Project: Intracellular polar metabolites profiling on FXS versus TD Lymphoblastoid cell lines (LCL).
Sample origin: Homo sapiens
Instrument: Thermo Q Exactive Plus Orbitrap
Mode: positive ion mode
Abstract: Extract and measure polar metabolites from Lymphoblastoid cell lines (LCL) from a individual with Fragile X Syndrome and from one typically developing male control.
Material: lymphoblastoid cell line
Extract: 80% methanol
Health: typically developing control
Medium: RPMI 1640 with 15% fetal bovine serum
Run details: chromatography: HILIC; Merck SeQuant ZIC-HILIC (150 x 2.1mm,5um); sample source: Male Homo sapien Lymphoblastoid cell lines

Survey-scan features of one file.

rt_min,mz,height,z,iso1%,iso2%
4.94,281.140,8.2e4,-,-,-
4.94,147.984,6.4e4,-,-,-
4.94,203.139,4.9e4,-,-,-
4.94,103.087,3.9e4,-,-,-
4.94,88.067,3.2e4,-,-,-
4.96,326.198,1.2e5,-,-,-
4.96,208.064,1.1e5,-,-,-
4.96,263.110,7.3e4,-,-,-
4.96,94.045,5.3e4,-,-,-
4.96,145.097,4.1e4,-,-,-
4.96,194.154,3.5e4,-,-,-
4.98,342.336,3.1e5,1,20,-
4.98,70.066,9.5e4,-,-,-
4.98,370.367,9.1e4,-,-,-
4.98,237.185,5.5e4,-,-,-
4.98,134.118,5.4e4,-,-,-
4.98,284.294,3.8e4,-,-,-
4.98,225.196,3.7e4,-,-,-
4.98,424.363,3.7e4,-,-,-
4.98,173.165,3.5e4,-,-,-
5.01,309.184,3.5e5,-,-,-
5.01,156.991,2.6e5,-,-,-
5.01,149.074,1.3e5,-,-,-
5.01,156.138,1.1e5,-,-,-
5.01,269.211,9.7e4,-,-,-
5.01,213.160,8.6e4,-,-,-
5.01,89.073,8.5e4,-,-,-
5.01,228.196,6.8e4,-,-,-
5.01,212.104,5.9e4,-,-,-
5.01,105.045,4.9e4,-,-,-
5.01,126.103,4.6e4,-,-,-
5.01,200.128,4.1e4,-,-,-
5.01,224.128,4.0e4,-,-,-
5.01,155.081,4.0e4,-,-,-
5.01,140.107,3.6e4,-,-,-
5.01,232.154,3.5e4,-,-,-
5.01,136.076,3.5e4,-,-,-
5.01,154.086,3.4e4,-,-,-
5.01,224.164,3.0e4,-,-,-
5.01,212.164,3.0e4,-,-,-
